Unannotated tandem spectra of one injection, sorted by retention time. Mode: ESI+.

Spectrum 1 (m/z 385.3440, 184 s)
[
(102.0992,44%)
(128.0899,7%)
(184.1412,100%)
(202.1732,39%)
(228.2042,4%)
(245.2009,4%)
(255.1771,4%)
(285.2350,42%)
(311.2242,3%)
(324.3911,3%)
(325.3113,3%)
(349.2995,2%)
(353.1877,3%)
(367.2328,8%)
(368.2114,2%)
]

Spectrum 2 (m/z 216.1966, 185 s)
[
(116.0702,100%)
(156.1945,2%)
(160.1694,15%)
(171.1700,15%)
(199.2205,13%)
]

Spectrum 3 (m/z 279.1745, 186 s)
[
(146.0792,100%)
(174.1399,23%)
(205.1028,5%)
(261.2296,3%)
]

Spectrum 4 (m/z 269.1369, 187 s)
[
(109.1112,6%)
(123.0300,19%)
(127.0491,5%)
(137.1359,7%)
(165.1401,7%)
(169.1175,14%)
(181.1738,13%)
(183.1543,5%)
(187.0012,7%)
(193.1747,12%)
(207.1834,8%)
(209.1378,21%)
(211.1267,15%)
(223.0686,12%)
(227.1859,8%)
(233.2503,14%)
(237.1924,11%)
(239.2381,5%)
(241.2115,6%)
(250.2351,10%)
(251.1783,100%)
(252.3106,7%)
]

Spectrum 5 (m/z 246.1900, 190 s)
[
(107.0495,9%)
(133.0654,11%)
(145.0656,3%)
(159.0812,3%)
(173.0966,1%)
(201.1283,34%)
(246.1862,100%)
]

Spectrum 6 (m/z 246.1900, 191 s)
[
(57.9925,100%)
(201.1378,16%)
(246.1908,11%)
]

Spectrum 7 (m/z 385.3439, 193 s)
[
(123.0266,3%)
(128.0907,5%)
(184.1926,100%)
(197.0691,3%)
(228.2240,6%)
(245.2657,8%)
(253.1969,4%)
(255.1429,6%)
(285.2283,43%)
(297.3239,2%)
(311.2275,4%)
(325.1752,7%)
(327.1669,3%)
(349.2444,2%)
(353.2059,4%)
(367.2087,11%)
(368.2665,3%)
]

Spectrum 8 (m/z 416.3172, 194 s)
[
(116.0695,17%)
(384.3577,14%)
(398.3051,41%)
(399.2588,100%)
]

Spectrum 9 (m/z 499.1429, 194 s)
[
(189.0318,23%)
(198.9929,19%)
(213.0087,5%)
(245.0948,29%)
(387.0173,31%)
(443.0803,100%)
(499.1428,9%)
]

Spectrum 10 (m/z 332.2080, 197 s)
[
(192.0763,17%)
(232.0909,100%)
(232.7641,3%)
(272.2107,3%)
(276.2091,6%)
(296.1971,3%)
(297.1358,3%)
(300.2551,5%)
(313.2830,2%)
(314.3127,10%)
(315.1477,22%)
]

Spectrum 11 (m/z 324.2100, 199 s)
[
(99.0441,43%)
(100.0966,4%)
(148.0907,5%)
(161.9640,5%)
(218.0650,4%)
(231.7851,5%)
(242.9637,6%)
(246.1858,38%)
(247.1900,20%)
(248.1925,100%)
(282.8869,4%)
(291.1273,19%)
(305.8954,5%)
]

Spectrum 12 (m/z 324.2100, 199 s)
[
(246.2095,36%)
(247.2195,24%)
(248.1978,100%)
(306.2315,3%)
]

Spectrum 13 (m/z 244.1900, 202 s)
[
(87.0419,4%)
(102.0732,3%)
(104.0663,13%)
(144.0986,100%)
(188.1188,13%)
(226.2170,3%)
]

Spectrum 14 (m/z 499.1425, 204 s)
[
(189.0320,25%)
(198.9931,20%)
(245.0949,34%)
(387.0175,32%)
(443.0805,100%)
(499.1432,9%)
]

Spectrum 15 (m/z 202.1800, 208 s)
[
(61.9558,11%)
(102.1273,100%)
(141.9659,17%)
(143.0655,4%)
(146.1361,16%)
(160.0946,4%)
(184.1904,10%)
(185.2211,8%)
]

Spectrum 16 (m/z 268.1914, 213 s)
[
(170.1685,3%)
(174.1790,54%)
(212.2482,3%)
(250.1690,100%)
]

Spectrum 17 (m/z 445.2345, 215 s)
[
(271.2410,24%)
(313.2004,3%)
(357.3110,2%)
(385.2046,5%)
(387.1779,3%)
(399.2569,6%)
(409.2478,3%)
(413.3042,3%)
(427.2729,38%)
(428.2854,100%)
(429.1219,7%)
]

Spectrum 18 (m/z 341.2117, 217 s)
[
(123.1294,7%)
(137.1046,8%)
(169.0937,18%)
(181.2025,8%)
(183.0912,7%)
(187.1570,59%)
(205.0780,21%)
(209.0508,19%)
(211.2000,6%)
(241.1160,6%)
(253.1960,19%)
(263.3000,10%)
(267.2422,6%)
(277.3120,6%)
(281.2001,25%)
(283.2028,23%)
(295.2451,19%)
(299.2457,6%)
(305.2346,36%)
(309.2448,8%)
(323.2390,100%)
(324.3262,11%)
]

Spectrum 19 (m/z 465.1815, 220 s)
[
(331.0891,3%)
(377.0820,3%)
(387.1985,60%)
(408.3833,4%)
(409.1165,50%)
(433.1196,100%)
(447.2357,3%)
]

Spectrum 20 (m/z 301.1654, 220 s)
[
(106.0645,34%)
(259.1336,70%)
(283.1697,76%)
(283.2072,100%)
]

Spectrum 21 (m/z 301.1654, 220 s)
[
(127.1235,5%)
(137.0117,3%)
(177.1901,3%)
(197.1374,3%)
(213.1472,13%)
(215.2480,7%)
(227.1509,4%)
(229.1395,4%)
(231.1947,8%)
(239.2349,4%)
(241.2026,15%)
(242.0261,4%)
(243.1187,8%)
(245.1860,8%)
(255.1845,20%)
(257.1992,7%)
(259.1486,30%)
(265.2241,9%)
(269.1711,4%)
(273.2627,21%)
(283.1625,100%)
(284.2020,10%)
]

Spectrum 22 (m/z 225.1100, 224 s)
[
(55.0119,54%)
(81.0837,85%)
(95.1280,4%)
(107.1126,12%)
(111.1468,10%)
(123.0919,12%)
(125.1165,6%)
(135.1707,4%)
(137.0408,13%)
(151.1553,8%)
(153.1073,91%)
(161.2065,6%)
(165.1603,33%)
(166.1867,7%)
(167.1452,13%)
(179.2176,18%)
(183.1214,17%)
(189.1748,10%)
(193.1990,5%)
(197.1472,11%)
(207.1676,100%)
(225.1113,73%)
]

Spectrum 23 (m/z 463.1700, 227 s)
[
(275.0090,16%)
(351.0406,19%)
(407.1036,100%)
(463.1682,44%)
]

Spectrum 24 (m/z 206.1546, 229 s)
[
(109.1339,7%)
(110.1514,5%)
(112.0900,3%)
(124.1397,32%)
(125.0587,6%)
(135.1530,43%)
(145.0372,11%)
(149.0981,31%)
(164.1760,40%)
(165.1389,100%)
(171.1057,13%)
(188.2263,74%)
(189.1069,22%)
(191.1871,28%)
]

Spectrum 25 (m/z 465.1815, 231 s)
[
(331.0942,3%)
(377.1052,2%)
(387.1807,63%)
(408.3329,4%)
(409.1091,38%)
(433.1246,100%)
(433.7632,2%)
(465.1765,5%)
]

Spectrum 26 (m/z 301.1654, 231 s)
[
(165.2146,3%)
(191.2438,3%)
(201.0435,4%)
(203.2209,4%)
(213.1759,7%)
(215.1777,3%)
(217.2457,3%)
(225.1898,3%)
(227.1905,3%)
(231.1446,9%)
(239.0961,3%)
(240.3031,7%)
(241.1527,15%)
(243.1067,6%)
(245.2335,4%)
(255.2628,15%)
(257.2202,4%)
(259.1727,13%)
(265.2123,5%)
(273.2251,10%)
(283.1977,100%)
(284.1821,6%)
]

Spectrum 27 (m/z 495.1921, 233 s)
[
(369.2064,13%)
(439.1276,100%)
]

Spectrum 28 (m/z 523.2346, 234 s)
[
(267.1836,3%)
(293.1088,2%)
(317.0271,2%)
(323.1320,3%)
(405.3354,2%)
(419.2300,3%)
(421.1739,3%)
(433.1514,3%)
(435.2993,3%)
(443.2333,5%)
(449.2196,3%)
(463.1329,28%)
(465.1246,100%)
(478.9983,5%)
(481.3965,2%)
(485.2227,3%)
(487.2275,4%)
(491.2480,3%)
(505.1862,20%)
(506.1567,22%)
(514.9692,7%)
(517.4366,3%)
]

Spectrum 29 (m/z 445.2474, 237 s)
[
(427.3186,49%)
(428.2943,100%)
]

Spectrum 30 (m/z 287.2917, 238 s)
[
(104.0673,9%)
(128.0377,12%)
(147.0986,100%)
(259.0932,2%)
(269.1577,10%)
]

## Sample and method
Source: Homo sapiens
Mass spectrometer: LTQ Velos ETD
This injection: clinical group: reference population (no known metabolic disease); method: lipidomics LC-MS/MS positive mode; material: cerebrospinal fluid
Data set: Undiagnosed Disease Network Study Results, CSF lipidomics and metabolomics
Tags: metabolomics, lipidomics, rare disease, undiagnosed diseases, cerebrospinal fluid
